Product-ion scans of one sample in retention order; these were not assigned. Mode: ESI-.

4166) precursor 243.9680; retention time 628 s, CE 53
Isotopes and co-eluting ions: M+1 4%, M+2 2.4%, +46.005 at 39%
55.1025 67
58.5204 65
65.4183 75
71.5682 66
76.6836 70
96.1988 88
102.7985 67
107.2564 72
118.7394 75
123.7942 76
168.1480 100
212.2605 81
224.6191 86

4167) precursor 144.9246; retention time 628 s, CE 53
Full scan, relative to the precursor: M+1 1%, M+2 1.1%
73.9643 93
78.1801 91
82.5956 84
129.0770 77
130.3311 87
140.6162 100

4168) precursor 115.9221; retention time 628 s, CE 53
53.0217 87
57.3066 95
62.1405 100

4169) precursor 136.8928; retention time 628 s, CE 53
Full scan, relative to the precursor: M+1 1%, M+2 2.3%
91.9745 18
93.0355 100

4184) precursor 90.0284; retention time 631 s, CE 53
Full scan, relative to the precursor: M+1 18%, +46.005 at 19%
57.9371 3
63.5340 3
75.5063 4
90.0284 100

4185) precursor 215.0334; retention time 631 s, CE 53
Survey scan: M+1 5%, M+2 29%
60.7869 73
138.8911 100
186.3502 87

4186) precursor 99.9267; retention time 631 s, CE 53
74.2592 92
94.6723 100

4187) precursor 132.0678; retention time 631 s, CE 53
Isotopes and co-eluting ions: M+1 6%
59.1185 22
70.9357 23
89.8342 27
123.4001 29
132.0681 100

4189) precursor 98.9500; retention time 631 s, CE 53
52.9580 9
97.0190 12
98.9499 100

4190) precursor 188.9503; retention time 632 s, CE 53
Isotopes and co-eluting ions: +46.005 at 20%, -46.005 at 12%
50.4102 70
50.4773 64
50.7577 75
51.2948 74
51.5895 67
51.8450 70
52.3650 80
60.1135 88
68.5190 88
73.5230 85
97.6088 95
115.9233 98
124.2805 89
126.6644 99
145.3592 97
177.2512 100

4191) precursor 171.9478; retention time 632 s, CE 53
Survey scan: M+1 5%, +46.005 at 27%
59.6545 77
77.9717 100
84.5439 91
97.9246 81

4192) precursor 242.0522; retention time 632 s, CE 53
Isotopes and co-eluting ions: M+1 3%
51.1446 22
61.9882 100
63.2704 25
72.3584 27
104.3144 29
112.0918 25
148.6574 32
238.2277 26

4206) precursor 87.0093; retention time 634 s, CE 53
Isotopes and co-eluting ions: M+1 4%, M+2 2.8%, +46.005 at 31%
50.8912 7
54.2340 9
87.0092 100

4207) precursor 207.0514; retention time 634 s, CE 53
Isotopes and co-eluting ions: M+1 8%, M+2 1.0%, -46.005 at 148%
66.0650 53
73.0299 81
87.0094 70
161.0463 100
166.1381 59

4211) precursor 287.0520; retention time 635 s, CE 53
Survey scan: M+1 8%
60.9913 15
78.8732 17
91.9768 31
111.0213 100
114.0725 16
186.8767 18

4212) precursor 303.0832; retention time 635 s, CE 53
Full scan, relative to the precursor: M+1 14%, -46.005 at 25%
81.0461 100
112.8455 15
125.0370 24
131.8856 13
135.9445 15
166.1421 15

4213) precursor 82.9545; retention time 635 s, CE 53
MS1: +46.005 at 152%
65.0487 4
66.9592 14
78.9616 4
82.9546 100

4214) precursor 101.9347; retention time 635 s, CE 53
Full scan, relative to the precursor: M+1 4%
74.9578 91
79.8715 92
83.8803 95
89.3426 100

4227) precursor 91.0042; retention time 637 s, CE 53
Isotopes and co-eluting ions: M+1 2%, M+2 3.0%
50.5661 100
58.0530 99

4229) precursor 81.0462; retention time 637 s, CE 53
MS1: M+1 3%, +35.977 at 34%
50.1327 4
51.1716 4
79.0303 5
81.0463 100

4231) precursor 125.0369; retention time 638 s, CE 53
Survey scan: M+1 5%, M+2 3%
53.3501 19
54.4021 16
81.0462 100
84.1339 20
120.2409 21

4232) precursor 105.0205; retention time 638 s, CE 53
50.1229 27
50.1856 27
51.2781 26
52.3685 32
72.9934 56
80.3554 31
82.2108 36
88.3338 32
91.9761 53
105.0207 100

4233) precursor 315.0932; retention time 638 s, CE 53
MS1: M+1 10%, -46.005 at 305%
75.0091 100
91.9745 68
95.1294 49
100.8912 62
135.0309 64
145.9320 59
311.7205 64

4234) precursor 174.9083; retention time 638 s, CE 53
57.0502 77
61.7732 89
67.2019 80
73.2475 84
83.8431 95
91.9760 100

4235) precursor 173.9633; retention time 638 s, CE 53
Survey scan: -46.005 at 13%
54.4544 92
59.3211 80
59.5839 92
61.3633 100
61.9882 97
99.5851 100
122.3848 99

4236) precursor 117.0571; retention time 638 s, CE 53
59.0137 79
73.0298 83
117.0573 100

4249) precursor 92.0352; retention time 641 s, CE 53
52.5936 6
61.1220 8
88.4411 7
92.0351 100

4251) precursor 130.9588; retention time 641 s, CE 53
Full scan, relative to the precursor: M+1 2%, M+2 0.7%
52.3312 48
72.4984 56
85.0665 100
88.8675 62

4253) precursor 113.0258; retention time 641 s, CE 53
55.0185 30
57.0343 35
68.9957 57
85.0300 100
113.0263 14

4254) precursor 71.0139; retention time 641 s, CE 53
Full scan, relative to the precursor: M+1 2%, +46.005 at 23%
69.9719 20
71.0140 100

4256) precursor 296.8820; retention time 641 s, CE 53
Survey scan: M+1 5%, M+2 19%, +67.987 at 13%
60.7492 76
61.6420 68
81.9142 74
100.6969 80
110.3995 76
112.2896 84
128.9612 100
229.2678 77
275.3979 75

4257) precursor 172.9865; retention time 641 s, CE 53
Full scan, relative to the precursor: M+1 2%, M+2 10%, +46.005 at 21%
66.0574 24
89.0252 100
104.1303 26

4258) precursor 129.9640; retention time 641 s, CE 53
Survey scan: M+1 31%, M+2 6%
50.5606 75
51.2258 74
64.8068 88
84.1633 92
114.8028 100

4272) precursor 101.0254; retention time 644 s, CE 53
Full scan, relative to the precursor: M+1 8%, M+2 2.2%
59.0137 70
73.0295 100
91.9741 43
98.1122 39
101.0255 42

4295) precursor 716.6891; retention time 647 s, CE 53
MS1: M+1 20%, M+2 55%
57.0703 7
89.8910 8
91.9728 24
91.9787 21
128.9609 100
137.8650 11
172.1844 10
296.8821 23
380.8434 48
453.9238 10
464.8063 58
548.7685 17
558.5901 10

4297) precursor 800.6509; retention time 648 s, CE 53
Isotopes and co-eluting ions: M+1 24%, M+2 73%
91.9772 24
128.9608 100
139.0822 9
239.2386 9
265.7657 9
380.8442 18
405.7420 9
431.5221 11
464.8039 25
535.7680 12
548.7674 29

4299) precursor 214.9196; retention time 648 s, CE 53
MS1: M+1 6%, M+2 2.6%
74.1048 30
74.9407 26
91.9723 100
105.9691 28
145.0205 30
184.1458 31

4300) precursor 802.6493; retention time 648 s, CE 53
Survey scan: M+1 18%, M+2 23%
78.9302 12
91.9750 41
128.9610 100
235.9228 14
313.2914 15
427.9188 14
466.7990 21
500.5938 20
550.7670 21
555.2197 16
566.3614 17
746.9473 16

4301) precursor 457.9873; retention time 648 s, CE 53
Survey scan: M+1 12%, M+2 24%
52.2846 61
54.5994 57
58.0308 62
78.7238 60
109.8612 79
307.0644 100
356.4746 80
381.5978 76

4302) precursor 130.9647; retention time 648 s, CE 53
62.5226 67
68.2348 67
81.3968 69
85.0663 100
92.8675 65
119.7039 78

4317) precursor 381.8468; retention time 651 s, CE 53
50.9474 36
85.0947 57
91.9736 100
101.1072 46
128.9613 72
169.0993 49
365.3580 57

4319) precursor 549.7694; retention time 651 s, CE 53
54.0989 70
55.5063 83
75.1384 89
83.6696 83
95.7784 90
101.0651 88
119.7658 83
519.2845 100

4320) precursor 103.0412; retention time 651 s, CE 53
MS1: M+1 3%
57.0344 43
59.0137 100
73.0298 39
91.9738 35
103.0413 89

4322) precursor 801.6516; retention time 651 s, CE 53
91.9760 100
99.9092 31
103.1217 29
128.9610 48
182.0922 37
383.6752 36
428.4571 42
494.3391 35
696.4155 32
702.9137 37
767.2721 36

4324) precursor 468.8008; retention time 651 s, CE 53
51.6690 32
52.4527 36
66.1360 37
67.0447 40
86.1402 43
89.5640 36
91.9758 100
180.4296 41
212.8522 43

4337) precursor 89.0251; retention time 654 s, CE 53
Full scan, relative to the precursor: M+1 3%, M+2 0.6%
71.0139 3
87.0093 2
89.0251 100

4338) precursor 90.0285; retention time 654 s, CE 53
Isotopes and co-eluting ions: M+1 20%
57.6549 3
63.3963 4
69.4651 3
73.2804 4
90.0284 100

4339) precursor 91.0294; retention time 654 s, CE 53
51.6257 32
53.6277 31
75.6812 36
91.0295 100

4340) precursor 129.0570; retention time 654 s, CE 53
54.9138 73
62.5284 74
92.0139 100
97.3876 95

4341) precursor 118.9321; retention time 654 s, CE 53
68.4104 74
74.2810 75
78.6853 82
91.9749 100
98.9096 85

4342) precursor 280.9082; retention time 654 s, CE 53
52.8855 73
69.0938 82
71.8689 84
164.1845 100

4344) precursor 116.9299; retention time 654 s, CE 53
71.0505 53
73.0295 48
77.9961 44
91.9748 100
108.0932 50

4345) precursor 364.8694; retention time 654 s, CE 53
83.4508 30
88.3583 30
91.9748 100
94.6151 31
127.4433 35
131.1645 28
131.2062 28

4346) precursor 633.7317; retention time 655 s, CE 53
56.8948 37
81.0285 47
91.9715 100
91.9769 76
196.0762 44
199.9588 45
285.3361 51
353.3167 60
356.3161 44
519.7012 50
552.2722 51

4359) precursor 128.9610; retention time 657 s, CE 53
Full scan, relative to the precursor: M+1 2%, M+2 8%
60.2568 73
100.0668 100

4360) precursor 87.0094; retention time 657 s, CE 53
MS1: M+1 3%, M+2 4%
59.9982 13
69.9465 14
75.0701 14
87.0093 100

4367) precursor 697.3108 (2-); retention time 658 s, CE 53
109.0182 12
112.0538 17
116.2398 14
117.5750 12
127.0523 16
136.2650 14
208.5565 16
211.7240 16
212.1555 14
670.1207 17
697.3140 100
1123.3706 17

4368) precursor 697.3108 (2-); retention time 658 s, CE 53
109.0185 36
123.0015 21
127.0532 24
130.0632 37
244.7111 17
263.0580 20
471.8315 21
548.0345 19
697.3099 100
787.0372 22
1046.3854 22

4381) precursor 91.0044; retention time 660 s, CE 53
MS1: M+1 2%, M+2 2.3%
53.4448 80
61.6260 100
76.5983 100
78.1670 90

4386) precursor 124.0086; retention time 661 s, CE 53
79.9577 100
91.9744 5
97.9638 4
124.0086 58

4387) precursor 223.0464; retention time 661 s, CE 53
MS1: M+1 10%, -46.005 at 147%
59.6308 59
81.1756 74
86.2632 73
91.9730 100

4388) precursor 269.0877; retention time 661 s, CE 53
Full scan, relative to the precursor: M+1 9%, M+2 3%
70.7241 52
89.0251 100
264.2253 64

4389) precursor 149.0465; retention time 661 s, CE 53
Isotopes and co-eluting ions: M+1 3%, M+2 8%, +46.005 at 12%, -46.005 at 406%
63.5171 36
89.0250 100
111.6179 30
149.0471 77

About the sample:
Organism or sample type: Rattus norvegicus
MS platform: Thermo Q Exactive Orbitrap
Sample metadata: material: serum; dose: 15 mg/kg/day; time: 3 weeks treatment; treatment: fluoxetine; health: chronic social isolation (depression model); chromatography: HILIC; SeQuant ZIC-HILIC (150 x 2.1mm,5um)
Study: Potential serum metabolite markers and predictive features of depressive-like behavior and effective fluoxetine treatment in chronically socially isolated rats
